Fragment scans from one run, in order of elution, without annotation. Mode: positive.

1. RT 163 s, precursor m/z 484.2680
m_z: [423.2278, 481.2613, 481.5523, 481.8841, 482.2646, 484.2689]
rel: [0.014, 1.000, 0.014, 0.012, 0.496, 0.014]

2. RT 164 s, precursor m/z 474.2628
m_z: [87.0422, 89.0576, 103.0370, 131.0692, 133.0843, 147.0628, 177.1113, 221.1362, 265.1656, 309.1943, 371.2288, 415.2538, 459.2794, 460.2817]
rel: [0.040, 0.389, 0.079, 0.022, 0.438, 0.020, 0.198, 0.073, 0.024, 0.021, 0.022, 0.029, 1.000, 0.152]

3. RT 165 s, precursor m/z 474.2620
m_z: [87.0422, 89.0578, 103.0367, 131.0681, 133.0842, 147.0628, 177.1107, 221.1382, 265.1628, 371.2266, 415.2576, 459.2803, 460.2835, 474.2588]
rel: [0.053, 0.417, 0.117, 0.042, 0.415, 0.030, 0.298, 0.088, 0.050, 0.038, 0.029, 1.000, 0.181, 0.034]

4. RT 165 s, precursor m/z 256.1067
m_z: [138.0444, 139.0502, 146.0429, 161.0612, 175.1128, 177.0442, 183.0764, 203.0700, 205.0898, 207.0527, 213.0618, 239.9812, 251.0844, 256.1070]
rel: [0.090, 0.158, 0.129, 0.087, 0.082, 0.090, 0.158, 0.100, 0.172, 0.169, 0.148, 0.092, 0.087, 1.000]

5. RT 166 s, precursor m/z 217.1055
m_z: [84.0772, 89.0579, 99.9366, 111.0442, 139.0708, 152.0575, 155.0677, 157.0002, 169.0684, 173.0778, 174.0706, 185.0140, 199.0986, 217.1037]
rel: [0.039, 0.071, 0.062, 0.106, 0.048, 0.058, 0.118, 0.053, 0.048, 0.230, 0.055, 0.042, 0.092, 1.000]

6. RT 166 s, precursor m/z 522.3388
m_z: [89.0578, 131.0683, 133.0842, 134.0876, 177.1104, 221.1369, 265.1620, 309.1900, 459.2820, 503.3053, 504.3094, 505.3104, 520.3324, 522.3378]
rel: [0.419, 0.027, 0.452, 0.034, 0.231, 0.083, 0.035, 0.030, 0.037, 1.000, 0.228, 0.051, 0.938, 0.048]

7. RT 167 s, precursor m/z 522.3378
m_z: [87.0424, 89.0579, 133.0843, 134.0872, 177.1108, 221.1366, 265.1635, 271.1301, 459.2802, 503.3059, 504.3093, 505.3100, 520.3323, 522.3368]
rel: [0.031, 0.372, 0.439, 0.031, 0.211, 0.070, 0.039, 0.037, 0.033, 1.000, 0.220, 0.047, 0.880, 0.045]

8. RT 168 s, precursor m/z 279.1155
m_z: [89.0580, 147.0363, 148.0346, 160.0432, 161.0472, 182.0550, 183.0798, 203.0692, 204.0704, 205.0141, 235.0884, 249.0377, 257.1035, 279.1142]
rel: [0.150, 0.245, 0.109, 0.118, 0.100, 0.301, 0.123, 0.082, 0.382, 0.301, 0.113, 0.155, 0.173, 1.000]

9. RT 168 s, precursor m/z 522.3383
m_z: [87.0427, 89.0580, 133.0844, 134.0878, 177.1105, 221.1375, 265.1630, 309.1899, 459.2797, 503.3059, 504.3089, 505.3120, 520.3328, 522.3392]
rel: [0.030, 0.390, 0.417, 0.026, 0.209, 0.074, 0.039, 0.033, 0.028, 1.000, 0.235, 0.057, 0.949, 0.049]

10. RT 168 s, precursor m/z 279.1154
m_z: [87.0414, 121.1027, 146.0402, 147.0365, 160.0454, 161.0653, 166.0177, 178.9953, 182.0563, 204.0709, 207.0530, 227.1032, 249.1108, 279.1172]
rel: [0.187, 0.147, 0.184, 0.357, 0.228, 0.219, 0.161, 0.231, 0.208, 0.248, 0.343, 0.167, 0.150, 1.000]

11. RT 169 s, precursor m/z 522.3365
m_z: [87.0424, 89.0579, 133.0840, 134.0867, 177.1107, 221.1363, 265.1642, 309.1893, 459.2786, 503.3059, 504.3089, 505.3130, 520.3322, 522.3395]
rel: [0.027, 0.358, 0.418, 0.030, 0.219, 0.064, 0.033, 0.035, 0.042, 1.000, 0.213, 0.054, 0.898, 0.039]

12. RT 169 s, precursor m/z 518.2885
m_z: [87.0416, 89.0581, 103.0371, 131.0696, 133.0841, 175.0954, 177.1105, 191.0881, 221.1373, 265.1656, 309.1912, 459.2775, 503.3058, 504.3088]
rel: [0.033, 0.407, 0.086, 0.022, 0.406, 0.025, 0.214, 0.022, 0.061, 0.037, 0.025, 0.037, 1.000, 0.154]

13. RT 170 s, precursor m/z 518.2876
m_z: [87.0425, 89.0580, 103.0371, 133.0842, 177.1110, 191.0894, 221.1367, 265.1609, 309.1893, 415.2532, 459.2807, 503.3053, 504.3118, 518.2902]
rel: [0.044, 0.445, 0.122, 0.463, 0.211, 0.036, 0.094, 0.037, 0.032, 0.030, 0.037, 1.000, 0.144, 0.035]

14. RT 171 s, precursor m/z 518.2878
m_z: [87.0432, 89.0575, 103.0377, 107.0700, 133.0841, 147.0638, 177.1110, 221.1378, 235.1149, 265.1570, 279.1414, 503.2131, 503.3048, 504.3139]
rel: [0.059, 0.418, 0.125, 0.027, 0.502, 0.044, 0.311, 0.070, 0.054, 0.045, 0.033, 0.027, 1.000, 0.145]

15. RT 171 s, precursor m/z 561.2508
m_z: [87.0426, 89.0580, 131.0681, 133.0842, 175.0970, 177.1109, 221.1370, 265.1606, 309.2003, 353.2186, 459.2784, 547.3314, 548.3416, 561.2481]
rel: [0.055, 0.354, 0.034, 0.575, 0.025, 0.241, 0.054, 0.025, 0.030, 0.028, 0.041, 1.000, 0.061, 0.045]

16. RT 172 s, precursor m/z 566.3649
m_z: [87.0420, 89.0578, 131.0682, 133.0843, 134.0884, 177.1108, 221.1373, 265.1635, 309.1888, 547.3322, 548.3353, 549.3378, 564.3587, 566.3639]
rel: [0.023, 0.254, 0.014, 0.276, 0.016, 0.140, 0.046, 0.029, 0.018, 0.638, 0.169, 0.034, 1.000, 0.058]

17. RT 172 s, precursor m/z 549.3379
m_z: [87.0424, 89.0579, 131.0689, 133.0842, 134.0880, 177.1102, 178.1151, 221.1366, 265.1624, 309.1896, 353.2161, 503.3063, 547.3319, 549.3381]
rel: [0.066, 0.717, 0.054, 0.853, 0.057, 0.513, 0.047, 0.172, 0.100, 0.059, 0.051, 0.064, 1.000, 0.057]

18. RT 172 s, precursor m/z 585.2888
m_z: [212.0933, 249.0836, 252.1059, 277.0954, 293.1461, 330.0244, 392.0256, 395.2755, 472.7378, 494.1788, 567.2841, 583.2107, 583.2955, 585.2886]
rel: [0.009, 0.012, 0.010, 0.009, 0.009, 0.011, 0.009, 0.009, 0.009, 0.014, 0.011, 0.018, 0.505, 1.000]

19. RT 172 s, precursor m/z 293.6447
m_z: [161.0654, 163.0270, 174.0709, 183.0775, 189.0435, 196.0867, 205.0872, 207.0515, 218.0969, 233.0679, 249.1186, 251.0790, 271.1282, 277.0942]
rel: [0.175, 0.220, 0.167, 0.257, 0.240, 0.192, 0.173, 0.662, 0.239, 0.283, 0.285, 0.684, 1.000, 0.499]

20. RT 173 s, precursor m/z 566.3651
m_z: [87.0423, 89.0580, 133.0844, 134.0872, 177.1105, 221.1366, 265.1625, 309.1896, 353.2154, 547.3323, 548.3350, 549.3370, 564.3587, 566.3649]
rel: [0.022, 0.242, 0.273, 0.020, 0.136, 0.047, 0.031, 0.021, 0.019, 0.649, 0.159, 0.038, 1.000, 0.058]

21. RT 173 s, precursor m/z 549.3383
m_z: [87.0424, 89.0580, 131.0687, 133.0842, 134.0872, 175.0948, 177.1105, 221.1369, 265.1628, 309.1891, 353.2158, 503.3040, 547.3318, 549.3394]
rel: [0.065, 0.751, 0.055, 0.922, 0.061, 0.051, 0.586, 0.200, 0.108, 0.076, 0.049, 0.055, 1.000, 0.060]

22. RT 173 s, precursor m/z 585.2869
m_z: [275.1093, 525.2884, 526.2574, 539.2614, 583.1580, 583.2936, 585.2898]
rel: [0.013, 0.043, 0.012, 0.012, 0.011, 1.000, 0.941]

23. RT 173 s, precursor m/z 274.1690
m_z: [80.0533, 89.0580, 90.0633, 102.0594, 110.0669, 124.0782, 133.0827, 134.0876, 140.0373, 155.0971, 164.1019, 177.1110, 207.0271, 212.0846]
rel: [0.325, 1.000, 0.087, 0.153, 0.074, 0.205, 0.814, 0.135, 0.074, 0.341, 0.122, 0.199, 0.072, 0.074]

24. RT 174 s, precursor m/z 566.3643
m_z: [87.0421, 89.0580, 90.0610, 133.0843, 134.0873, 177.1103, 221.1364, 265.1632, 309.1905, 547.3320, 548.3362, 549.3404, 564.3584, 566.3651]
rel: [0.024, 0.317, 0.017, 0.321, 0.020, 0.131, 0.047, 0.030, 0.019, 0.646, 0.165, 0.031, 1.000, 0.054]

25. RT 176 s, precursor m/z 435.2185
m_z: [147.1111, 151.9751, 167.0657, 192.0435, 207.0995, 219.1067, 222.1089, 241.0673, 334.1073, 340.1991, 363.1243, 432.6546, 433.2029, 435.2148]
rel: [0.051, 0.055, 0.045, 0.065, 0.044, 0.045, 0.044, 0.055, 0.047, 0.056, 0.044, 0.043, 0.129, 1.000]

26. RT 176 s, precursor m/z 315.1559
m_z: [89.0582, 145.0151, 163.0245, 166.0893, 188.1031, 189.0436, 196.0815, 207.0526, 233.0672, 251.0806, 271.1293, 277.0929, 293.1432, 315.1558]
rel: [0.027, 0.023, 0.018, 0.024, 0.018, 0.022, 0.021, 0.029, 0.036, 0.056, 0.031, 0.054, 0.036, 1.000]

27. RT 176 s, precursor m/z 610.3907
m_z: [87.0422, 89.0576, 90.0614, 131.0688, 133.0841, 134.0867, 177.1104, 221.1358, 265.1647, 591.3587, 592.3613, 593.3597, 608.3852, 610.3923]
rel: [0.029, 0.246, 0.014, 0.016, 0.275, 0.015, 0.114, 0.030, 0.017, 0.471, 0.126, 0.031, 1.000, 0.067]

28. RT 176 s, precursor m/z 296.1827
m_z: [80.0537, 87.0410, 89.0575, 98.9833, 102.0652, 111.0716, 124.0784, 131.0675, 133.0843, 142.0949, 146.0894, 155.0971, 177.1125, 221.1410]
rel: [0.225, 0.053, 0.988, 0.033, 0.159, 0.043, 0.255, 0.045, 1.000, 0.053, 0.113, 0.294, 0.255, 0.038]

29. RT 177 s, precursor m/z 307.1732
m_z: [86.9137, 89.0579, 90.0597, 131.0705, 133.0833, 144.0747, 166.0874, 177.1095, 188.1021, 221.1385, 251.0770, 265.1590, 277.0929, 283.1709]
rel: [0.076, 1.000, 0.105, 0.184, 0.701, 0.576, 0.385, 0.297, 0.346, 0.084, 0.081, 0.091, 0.095, 0.120]

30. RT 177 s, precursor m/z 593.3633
m_z: [87.0427, 89.0578, 131.0681, 133.0842, 134.0874, 175.0957, 177.1105, 221.1376, 265.1632, 309.1892, 353.2163, 397.2445, 591.3586, 593.3643]
rel: [0.062, 0.596, 0.045, 0.791, 0.053, 0.051, 0.425, 0.175, 0.087, 0.081, 0.053, 0.045, 1.000, 0.067]

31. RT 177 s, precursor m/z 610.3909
m_z: [87.0422, 89.0581, 131.0683, 133.0843, 134.0872, 177.1105, 221.1358, 265.1625, 309.1874, 591.3593, 592.3621, 593.3641, 608.3859, 610.3912]
rel: [0.024, 0.214, 0.014, 0.238, 0.015, 0.104, 0.029, 0.020, 0.014, 0.410, 0.118, 0.027, 1.000, 0.070]

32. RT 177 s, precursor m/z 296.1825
m_z: [80.0529, 87.0425, 89.0580, 90.0597, 102.0666, 124.0784, 133.0837, 134.0882, 146.0901, 155.0978, 177.1097, 199.1275, 221.1396, 239.1508]
rel: [0.135, 0.123, 1.000, 0.047, 0.193, 0.259, 0.829, 0.043, 0.060, 0.361, 0.388, 0.058, 0.059, 0.039]

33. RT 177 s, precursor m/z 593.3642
m_z: [87.0422, 89.0580, 131.0677, 133.0847, 134.0885, 175.0957, 177.1109, 221.1369, 265.1623, 309.1893, 353.2162, 547.3341, 591.3586, 593.3632]
rel: [0.071, 0.592, 0.049, 0.733, 0.048, 0.046, 0.437, 0.140, 0.081, 0.072, 0.063, 0.057, 1.000, 0.060]

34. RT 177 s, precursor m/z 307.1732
m_z: [89.0578, 91.0738, 133.0836, 135.0933, 144.0750, 166.0880, 177.1086, 188.1018, 206.1186, 215.2227, 221.1339, 283.1821, 287.1404, 305.1584]
rel: [1.000, 0.079, 0.818, 0.097, 0.872, 0.578, 0.163, 0.362, 0.077, 0.110, 0.138, 0.130, 0.097, 0.117]

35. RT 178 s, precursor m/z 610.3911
m_z: [87.0426, 89.0580, 131.0679, 133.0843, 134.0880, 177.1112, 221.1374, 265.1612, 397.2434, 591.3585, 592.3622, 593.3660, 608.3854, 610.3904]
rel: [0.028, 0.253, 0.014, 0.256, 0.021, 0.119, 0.027, 0.013, 0.013, 0.454, 0.120, 0.030, 1.000, 0.065]

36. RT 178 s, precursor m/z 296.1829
m_z: [80.0528, 87.0426, 89.0582, 90.0618, 102.0662, 107.0681, 124.0794, 131.0688, 133.0836, 134.0866, 146.0932, 155.0974, 177.1116, 199.1275]
rel: [0.191, 0.048, 1.000, 0.084, 0.145, 0.050, 0.266, 0.059, 0.827, 0.081, 0.113, 0.149, 0.318, 0.076]

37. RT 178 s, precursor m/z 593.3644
m_z: [87.0429, 89.0579, 131.0685, 133.0841, 134.0871, 175.0946, 177.1106, 178.1154, 221.1369, 265.1642, 309.1903, 353.2164, 591.3588, 593.3672]
rel: [0.079, 0.467, 0.044, 0.725, 0.040, 0.066, 0.393, 0.048, 0.149, 0.094, 0.061, 0.041, 1.000, 0.049]

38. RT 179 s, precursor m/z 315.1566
m_z: [89.0585, 133.0838, 144.0749, 149.0576, 161.0623, 166.0883, 189.0436, 205.0893, 233.0668, 240.1103, 251.0789, 277.0915, 293.1444, 315.1556]
rel: [0.044, 0.028, 0.037, 0.027, 0.043, 0.049, 0.034, 0.028, 0.040, 0.039, 0.056, 0.042, 0.089, 1.000]

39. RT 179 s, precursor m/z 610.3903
m_z: [87.0417, 89.0579, 90.0619, 131.0688, 133.0840, 177.1103, 221.1371, 265.1633, 309.1887, 591.3578, 592.3622, 593.3627, 608.3845, 610.3920]
rel: [0.024, 0.247, 0.020, 0.024, 0.266, 0.103, 0.029, 0.018, 0.018, 0.481, 0.117, 0.028, 1.000, 0.078]

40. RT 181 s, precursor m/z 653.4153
m_z: [87.0425, 89.0580, 131.0689, 133.0843, 134.0869, 177.1106, 221.1368, 265.1626, 309.1888, 353.2145, 635.3853, 636.3875, 637.3885, 653.4146]
rel: [0.041, 0.445, 0.031, 0.504, 0.035, 0.232, 0.054, 0.044, 0.029, 0.028, 0.969, 0.308, 0.068, 1.000]

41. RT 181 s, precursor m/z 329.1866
m_z: [89.0577, 90.0611, 133.0842, 134.0880, 144.0760, 166.0886, 167.0873, 173.0735, 177.1110, 188.1020, 210.1151, 221.1356, 232.1267, 283.1756]
rel: [1.000, 0.054, 0.605, 0.075, 0.602, 0.405, 0.027, 0.028, 0.245, 0.262, 0.109, 0.130, 0.035, 0.034]

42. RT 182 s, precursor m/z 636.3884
m_z: [87.0423, 89.0578, 131.0685, 133.0845, 175.0953, 177.1102, 221.1363, 265.1628, 309.1889, 327.2011, 353.2150, 397.2424, 591.3588, 636.3891]
rel: [0.112, 0.815, 0.082, 1.000, 0.064, 0.581, 0.168, 0.130, 0.089, 0.053, 0.093, 0.068, 0.068, 0.525]

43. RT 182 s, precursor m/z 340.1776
m_z: [89.0576, 129.0527, 133.0876, 177.1104, 178.1093, 188.1058, 193.0652, 232.1292, 316.1598, 329.6915, 337.6672, 338.1729, 338.6725, 340.1778]
rel: [0.027, 0.010, 0.007, 0.007, 0.007, 0.007, 0.009, 0.007, 0.011, 0.008, 0.019, 0.068, 0.020, 1.000]

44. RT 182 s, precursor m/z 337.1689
m_z: [89.0576, 133.0838, 144.0773, 166.0879, 177.1107, 188.1006, 189.0422, 207.0515, 218.0970, 233.0685, 251.0800, 315.1558, 329.1877, 337.1694]
rel: [0.150, 0.074, 0.072, 0.071, 0.061, 0.080, 0.036, 0.034, 0.034, 0.031, 0.034, 0.089, 0.040, 1.000]

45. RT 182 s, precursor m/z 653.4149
m_z: [87.0421, 89.0582, 131.0691, 133.0843, 134.0871, 177.1106, 221.1369, 265.1636, 309.1896, 397.2414, 635.3859, 636.3900, 637.3897, 653.4149]
rel: [0.044, 0.538, 0.044, 0.535, 0.037, 0.245, 0.072, 0.047, 0.033, 0.030, 0.984, 0.306, 0.081, 1.000]

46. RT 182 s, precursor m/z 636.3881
m_z: [87.0421, 89.0579, 131.0688, 133.0838, 134.0870, 175.0948, 177.1109, 221.1369, 265.1626, 309.1890, 353.2154, 397.2412, 591.3601, 636.3879]
rel: [0.080, 0.695, 0.081, 1.000, 0.083, 0.068, 0.454, 0.169, 0.106, 0.114, 0.077, 0.070, 0.079, 0.462]

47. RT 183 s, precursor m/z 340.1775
m_z: [89.0577, 133.0844, 144.0746, 166.0920, 177.1113, 191.0894, 277.1068, 322.1266, 329.6907, 337.1648, 337.6725, 338.1700, 338.6708, 340.1775]
rel: [0.030, 0.027, 0.009, 0.009, 0.010, 0.008, 0.008, 0.009, 0.011, 0.008, 0.015, 0.057, 0.011, 1.000]

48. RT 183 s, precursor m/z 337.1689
m_z: [89.0584, 133.0845, 144.0750, 166.0877, 177.1104, 188.1025, 210.1139, 251.0784, 277.0946, 293.1459, 315.1554, 315.6633, 329.1849, 337.1690]
rel: [0.133, 0.073, 0.075, 0.062, 0.038, 0.083, 0.022, 0.035, 0.050, 0.022, 0.075, 0.023, 0.047, 1.000]

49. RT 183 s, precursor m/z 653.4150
m_z: [87.0426, 89.0578, 131.0683, 133.0841, 134.0878, 175.0950, 177.1111, 221.1360, 265.1636, 353.2178, 635.3849, 636.3902, 637.3912, 653.4150]
rel: [0.066, 0.417, 0.045, 0.538, 0.056, 0.031, 0.286, 0.058, 0.042, 0.030, 1.000, 0.340, 0.095, 0.953]

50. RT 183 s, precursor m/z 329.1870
m_z: [80.0555, 89.0585, 133.0842, 144.0769, 145.0787, 155.0975, 166.0892, 177.1104, 182.0848, 188.1025, 210.1178, 211.1203, 265.1658, 281.0686]
rel: [0.050, 1.000, 0.458, 0.270, 0.053, 0.067, 0.309, 0.213, 0.061, 0.098, 0.086, 0.062, 0.061, 0.056]

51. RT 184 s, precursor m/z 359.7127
m_z: [89.0583, 133.0845, 144.0760, 166.0889, 177.1105, 188.1018, 210.1161, 221.1385, 232.1272, 233.0702, 251.0777, 337.1723, 351.2014, 351.7043]
rel: [1.000, 0.748, 0.337, 0.539, 0.236, 0.540, 0.329, 0.097, 0.161, 0.093, 0.115, 0.101, 0.421, 0.128]

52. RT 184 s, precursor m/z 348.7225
m_z: [87.0419, 89.0576, 102.0666, 124.0777, 133.0839, 144.0764, 146.0915, 155.0974, 166.0884, 177.1107, 199.1247, 221.1378, 340.2124, 347.1656]
rel: [0.097, 1.000, 0.139, 0.094, 0.921, 0.190, 0.099, 0.404, 0.115, 0.602, 0.129, 0.164, 0.098, 0.199]

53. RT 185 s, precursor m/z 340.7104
m_z: [80.0526, 87.0422, 89.0582, 90.0607, 102.0657, 124.0790, 133.0843, 134.0871, 146.0910, 155.0979, 164.1028, 177.1104, 199.1244, 221.1366]
rel: [0.160, 0.094, 1.000, 0.036, 0.281, 0.201, 0.940, 0.054, 0.097, 0.252, 0.046, 0.503, 0.085, 0.089]

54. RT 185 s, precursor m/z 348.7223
m_z: [80.0527, 89.0580, 90.0625, 102.0668, 133.0841, 144.0752, 155.0984, 166.0891, 177.1112, 188.1010, 199.1238, 221.1375, 243.1484, 340.2102]
rel: [0.120, 0.985, 0.068, 0.101, 1.000, 0.135, 0.248, 0.172, 0.606, 0.075, 0.212, 0.139, 0.102, 0.209]

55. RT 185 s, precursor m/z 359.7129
m_z: [89.0573, 133.0840, 144.0756, 166.0885, 177.1093, 188.1017, 210.1142, 232.1287, 233.0688, 251.0787, 254.1395, 337.1684, 351.2007, 351.7049]
rel: [1.000, 0.668, 0.492, 0.639, 0.280, 0.552, 0.230, 0.233, 0.154, 0.128, 0.114, 0.142, 0.508, 0.139]

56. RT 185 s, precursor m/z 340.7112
m_z: [80.0527, 87.0422, 89.0578, 102.0658, 111.0703, 124.0798, 133.0839, 134.0875, 146.0930, 155.0980, 168.1049, 177.1094, 199.1263, 221.1375]
rel: [0.180, 0.061, 1.000, 0.307, 0.044, 0.223, 0.869, 0.037, 0.166, 0.290, 0.041, 0.377, 0.075, 0.108]

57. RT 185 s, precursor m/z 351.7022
m_z: [87.0418, 89.0575, 133.0843, 144.0759, 166.0874, 175.0932, 177.1097, 188.1008, 210.1172, 221.1358, 232.1282, 254.1382, 265.1707, 283.1767]
rel: [0.048, 1.000, 0.604, 0.688, 0.699, 0.055, 0.390, 0.423, 0.123, 0.089, 0.074, 0.053, 0.052, 0.059]

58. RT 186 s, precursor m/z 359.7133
m_z: [89.0580, 133.0843, 144.0750, 166.0888, 177.1097, 188.1015, 207.0521, 210.1157, 221.1369, 232.1281, 337.1692, 337.6723, 351.2007, 351.7064]
rel: [1.000, 0.596, 0.493, 0.803, 0.400, 0.595, 0.104, 0.327, 0.174, 0.164, 0.105, 0.086, 0.548, 0.126]

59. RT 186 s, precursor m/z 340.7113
m_z: [80.0526, 87.0422, 89.0579, 90.0614, 102.0661, 124.0795, 133.0842, 146.0933, 155.0979, 164.1036, 177.1107, 199.1240, 221.1370, 339.1183]
rel: [0.186, 0.065, 1.000, 0.070, 0.234, 0.155, 0.958, 0.064, 0.219, 0.056, 0.485, 0.091, 0.072, 0.044]

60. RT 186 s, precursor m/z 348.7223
m_z: [80.0532, 89.0580, 102.0659, 124.0801, 131.0699, 133.0845, 146.0921, 155.0992, 166.0882, 177.1102, 188.1009, 199.1251, 221.1360, 340.2100]
rel: [0.130, 1.000, 0.146, 0.100, 0.088, 0.895, 0.114, 0.219, 0.107, 0.423, 0.131, 0.111, 0.134, 0.111]

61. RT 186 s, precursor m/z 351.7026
m_z: [89.0583, 90.0614, 133.0836, 134.0874, 144.0762, 166.0894, 177.1096, 188.1027, 202.1089, 210.1162, 221.1365, 232.1281, 254.1445, 283.1725]
rel: [1.000, 0.113, 0.427, 0.058, 0.502, 0.468, 0.361, 0.344, 0.049, 0.099, 0.118, 0.129, 0.048, 0.083]

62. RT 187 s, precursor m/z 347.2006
m_z: [80.0539, 87.0426, 89.0577, 91.0722, 102.0654, 124.0801, 133.0848, 142.0902, 155.0992, 164.1048, 177.1099, 199.1261, 221.1381, 263.0831]
rel: [0.072, 0.149, 0.791, 0.064, 0.181, 0.253, 1.000, 0.076, 0.252, 0.060, 0.363, 0.189, 0.091, 0.134]

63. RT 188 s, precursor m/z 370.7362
m_z: [80.0528, 89.0580, 102.0672, 124.0806, 133.0842, 144.0739, 146.0923, 155.0972, 166.0889, 177.1106, 199.1254, 221.1382, 362.2221, 369.1791]
rel: [0.145, 1.000, 0.158, 0.118, 0.853, 0.104, 0.088, 0.210, 0.089, 0.544, 0.247, 0.211, 0.119, 0.166]

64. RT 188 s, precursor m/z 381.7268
m_z: [89.0584, 133.0839, 144.0750, 166.0892, 177.1100, 188.1019, 189.0425, 210.1146, 221.1351, 232.1267, 254.1440, 359.1818, 373.2132, 373.7148]
rel: [1.000, 0.664, 0.409, 0.461, 0.354, 0.457, 0.091, 0.268, 0.162, 0.215, 0.103, 0.100, 0.457, 0.114]

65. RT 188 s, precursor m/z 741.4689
m_z: [87.0425, 89.0581, 90.0600, 131.0692, 133.0842, 134.0882, 175.0928, 177.1108, 221.1354, 265.1614, 723.4398, 724.4394, 725.4458, 741.4674]
rel: [0.098, 0.682, 0.021, 0.022, 0.787, 0.032, 0.055, 0.319, 0.039, 0.034, 0.489, 0.139, 0.029, 1.000]

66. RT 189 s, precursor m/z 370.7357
m_z: [80.0516, 87.0432, 89.0581, 102.0663, 124.0778, 133.0846, 144.0772, 155.0973, 166.0877, 175.0947, 177.1103, 199.1245, 221.1366, 362.2225]
rel: [0.077, 0.097, 1.000, 0.125, 0.100, 0.849, 0.174, 0.215, 0.096, 0.089, 0.578, 0.105, 0.255, 0.136]

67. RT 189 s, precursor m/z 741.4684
m_z: [87.0412, 89.0581, 131.0683, 133.0845, 134.0885, 175.0943, 177.1104, 178.1141, 179.1236, 221.1358, 723.4373, 724.4399, 725.4416, 741.4673]
rel: [0.038, 0.619, 0.060, 0.689, 0.074, 0.036, 0.303, 0.038, 0.030, 0.070, 0.469, 0.262, 0.045, 1.000]

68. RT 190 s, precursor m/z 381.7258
m_z: [87.0426, 89.0584, 133.0841, 144.0758, 166.0878, 177.1115, 188.1019, 210.1139, 221.1354, 232.1259, 251.0800, 362.2164, 373.2127, 373.7187]
rel: [0.168, 1.000, 0.849, 0.430, 0.495, 0.436, 0.525, 0.259, 0.164, 0.183, 0.172, 0.117, 0.508, 0.139]

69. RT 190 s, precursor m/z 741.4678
m_z: [87.0426, 89.0576, 90.0603, 133.0840, 134.0892, 175.0934, 177.1111, 178.1080, 221.1391, 723.4371, 724.4403, 725.4554, 738.4293, 741.4690]
rel: [0.167, 0.837, 0.055, 0.775, 0.043, 0.047, 0.329, 0.038, 0.055, 0.636, 0.135, 0.053, 0.037, 1.000]

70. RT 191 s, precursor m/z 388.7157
m_z: [89.0573, 103.0365, 133.0831, 155.0455, 166.0887, 168.0535, 177.1088, 188.1035, 207.0550, 217.1053, 254.1340, 344.1628, 357.2021, 380.1994]
rel: [1.000, 0.701, 0.352, 0.175, 0.302, 0.389, 0.322, 0.403, 0.181, 0.258, 0.238, 0.161, 0.195, 0.305]

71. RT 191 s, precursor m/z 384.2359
m_z: [80.0529, 87.0422, 89.0576, 102.0655, 124.0796, 131.0682, 133.0846, 134.0862, 146.0928, 155.0975, 168.1048, 177.1110, 199.1243, 221.1374]
rel: [0.121, 0.098, 0.988, 0.183, 0.203, 0.073, 1.000, 0.056, 0.128, 0.365, 0.082, 0.588, 0.181, 0.185]

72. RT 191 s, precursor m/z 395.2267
m_z: [80.0522, 89.0579, 124.0784, 133.0842, 144.0747, 155.0972, 166.0874, 177.1089, 188.1012, 199.1245, 210.1145, 221.1384, 265.1619, 384.2380]
rel: [0.075, 0.970, 0.075, 1.000, 0.277, 0.122, 0.305, 0.428, 0.294, 0.135, 0.100, 0.232, 0.097, 0.068]

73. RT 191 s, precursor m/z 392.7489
m_z: [89.0579, 102.0662, 124.0781, 133.0844, 144.0767, 155.0980, 166.0863, 177.1107, 188.1034, 199.1250, 221.1371, 243.1518, 384.2334, 391.1953]
rel: [0.997, 0.097, 0.094, 1.000, 0.121, 0.214, 0.078, 0.599, 0.080, 0.213, 0.227, 0.147, 0.254, 0.170]

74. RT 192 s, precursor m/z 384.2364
m_z: [80.0529, 87.0429, 89.0580, 102.0665, 124.0797, 133.0843, 134.0870, 146.0923, 155.0981, 164.1017, 168.1051, 177.1108, 199.1255, 221.1380]
rel: [0.107, 0.041, 0.808, 0.186, 0.123, 1.000, 0.060, 0.100, 0.287, 0.051, 0.039, 0.467, 0.104, 0.125]

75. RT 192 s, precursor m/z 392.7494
m_z: [80.0523, 89.0579, 102.0671, 124.0796, 133.0842, 144.0771, 155.0983, 166.0898, 177.1111, 188.1035, 199.1253, 221.1391, 243.1472, 384.2355]
rel: [0.083, 1.000, 0.140, 0.116, 0.865, 0.100, 0.179, 0.077, 0.489, 0.089, 0.198, 0.196, 0.084, 0.136]

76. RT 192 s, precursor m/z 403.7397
m_z: [89.0577, 133.0838, 144.0754, 166.0888, 177.1107, 188.1023, 210.1136, 221.1367, 232.1281, 254.1399, 276.1558, 384.2406, 395.2269, 395.7297]
rel: [1.000, 0.770, 0.379, 0.295, 0.445, 0.533, 0.197, 0.191, 0.283, 0.127, 0.092, 0.096, 0.486, 0.174]

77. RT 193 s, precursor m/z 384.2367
m_z: [80.0524, 87.0413, 89.0578, 102.0658, 124.0790, 131.0684, 133.0843, 134.0860, 146.0910, 155.0987, 177.1119, 199.1220, 221.1378, 265.1674]
rel: [0.134, 0.080, 1.000, 0.189, 0.315, 0.059, 0.827, 0.059, 0.115, 0.293, 0.686, 0.149, 0.180, 0.086]

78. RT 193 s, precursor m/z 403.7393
m_z: [89.0582, 133.0841, 144.0746, 166.0898, 177.1112, 188.1016, 195.0941, 210.1143, 232.1284, 265.1603, 276.1540, 384.2336, 395.2238, 395.7322]
rel: [1.000, 0.888, 0.221, 0.319, 0.463, 0.184, 0.146, 0.210, 0.199, 0.185, 0.125, 0.135, 0.578, 0.208]

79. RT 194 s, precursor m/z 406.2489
m_z: [80.0526, 89.0580, 102.0662, 124.0776, 133.0841, 144.0750, 146.0930, 155.0985, 166.0881, 177.1105, 199.1242, 221.1376, 243.1516, 403.7128]
rel: [0.128, 1.000, 0.078, 0.092, 0.852, 0.121, 0.138, 0.301, 0.093, 0.587, 0.197, 0.138, 0.075, 0.078]

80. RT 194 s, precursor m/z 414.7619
m_z: [89.0581, 102.0660, 124.0795, 133.0843, 144.0779, 155.0972, 166.0886, 177.1113, 188.1011, 199.1236, 221.1371, 243.1528, 406.2459, 413.2097]
rel: [0.694, 0.105, 0.145, 1.000, 0.097, 0.221, 0.156, 0.580, 0.165, 0.219, 0.374, 0.087, 0.186, 0.451]

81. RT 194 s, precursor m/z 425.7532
m_z: [89.0575, 133.0842, 144.0760, 166.0901, 177.1107, 188.1030, 210.1160, 221.1384, 232.1279, 254.1406, 406.2480, 417.2394, 417.7378, 418.2412]
rel: [1.000, 0.831, 0.328, 0.526, 0.530, 0.439, 0.474, 0.257, 0.308, 0.168, 0.257, 0.513, 0.304, 0.117]

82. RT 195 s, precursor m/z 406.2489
m_z: [80.0527, 87.0417, 89.0581, 90.0618, 102.0664, 124.0789, 133.0840, 134.0863, 146.0932, 155.0982, 177.1114, 178.1147, 199.1232, 221.1378]
rel: [0.150, 0.083, 1.000, 0.052, 0.118, 0.157, 0.976, 0.045, 0.105, 0.291, 0.659, 0.057, 0.133, 0.197]

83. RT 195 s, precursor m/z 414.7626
m_z: [87.0421, 89.0581, 102.0659, 124.0795, 133.0843, 144.0736, 155.0983, 166.0882, 177.1105, 188.1022, 199.1252, 221.1372, 406.2495, 413.2035]
rel: [0.132, 1.000, 0.129, 0.130, 0.986, 0.103, 0.159, 0.152, 0.508, 0.115, 0.252, 0.185, 0.199, 0.145]

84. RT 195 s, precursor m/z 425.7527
m_z: [89.0577, 133.0838, 144.0753, 166.0902, 177.1105, 188.1012, 207.0534, 210.1163, 221.1385, 232.1317, 276.1563, 406.2508, 417.2407, 417.7449]
rel: [1.000, 0.852, 0.220, 0.262, 0.394, 0.390, 0.100, 0.316, 0.129, 0.260, 0.108, 0.197, 0.497, 0.135]

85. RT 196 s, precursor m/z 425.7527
m_z: [89.0577, 133.0835, 144.0755, 166.0887, 177.1105, 188.1021, 210.1145, 221.1377, 232.1280, 254.1401, 406.2514, 406.7504, 417.2400, 417.7376]
rel: [1.000, 0.990, 0.333, 0.394, 0.655, 0.430, 0.283, 0.247, 0.307, 0.237, 0.145, 0.225, 0.720, 0.243]

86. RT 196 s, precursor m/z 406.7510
m_z: [80.0525, 87.0418, 89.0583, 90.0590, 102.0648, 111.0701, 124.0791, 133.0838, 146.0911, 155.0968, 177.1104, 199.1241, 221.1336, 243.1523]
rel: [0.085, 0.103, 1.000, 0.074, 0.177, 0.062, 0.207, 0.871, 0.146, 0.431, 0.576, 0.123, 0.103, 0.067]

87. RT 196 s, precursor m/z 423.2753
m_z: [89.0578, 103.0372, 133.0849, 155.0993, 166.0903, 177.1109, 188.1010, 199.1231, 210.1158, 221.1352, 232.1317, 414.7638, 417.2433, 421.2184]
rel: [1.000, 0.218, 0.768, 0.230, 0.195, 0.429, 0.303, 0.184, 0.226, 0.296, 0.163, 0.250, 0.257, 0.199]

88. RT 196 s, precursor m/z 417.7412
m_z: [87.0425, 89.0575, 90.0615, 103.0330, 133.0835, 144.0759, 155.0959, 166.0865, 177.1131, 188.1027, 210.1159, 221.1381, 232.1277, 254.1371]
rel: [0.152, 1.000, 0.110, 0.074, 0.489, 0.337, 0.113, 0.455, 0.285, 0.250, 0.298, 0.079, 0.153, 0.108]

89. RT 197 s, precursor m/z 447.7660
m_z: [89.0575, 133.0835, 144.0743, 166.0882, 177.1124, 188.1024, 210.1158, 221.1375, 232.1278, 254.1419, 428.2680, 436.7711, 439.2556, 439.7566]
rel: [1.000, 0.860, 0.286, 0.491, 0.560, 0.671, 0.346, 0.291, 0.321, 0.310, 0.145, 0.174, 0.814, 0.439]

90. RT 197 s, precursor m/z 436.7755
m_z: [87.0407, 89.0578, 133.0842, 144.0762, 155.0971, 166.0890, 177.1105, 178.1161, 188.1030, 199.1237, 221.1364, 243.1458, 428.2674, 435.2202]
rel: [0.108, 1.000, 0.963, 0.098, 0.123, 0.085, 0.437, 0.068, 0.179, 0.211, 0.289, 0.107, 0.085, 0.713]

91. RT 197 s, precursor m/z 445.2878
m_z: [87.0407, 89.0582, 133.0841, 166.0863, 177.1096, 188.1018, 210.1156, 232.1273, 243.1510, 265.1638, 428.2641, 439.2548, 439.7571, 443.2343]
rel: [0.141, 0.870, 1.000, 0.157, 0.449, 0.281, 0.184, 0.229, 0.145, 0.148, 0.354, 0.289, 0.257, 0.218]

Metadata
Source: Homo sapiens
Mass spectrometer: maXis impact HD
This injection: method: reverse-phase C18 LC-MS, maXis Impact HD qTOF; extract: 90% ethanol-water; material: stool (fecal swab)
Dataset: American Gut Phase 1 - Metabolomics
MassIVE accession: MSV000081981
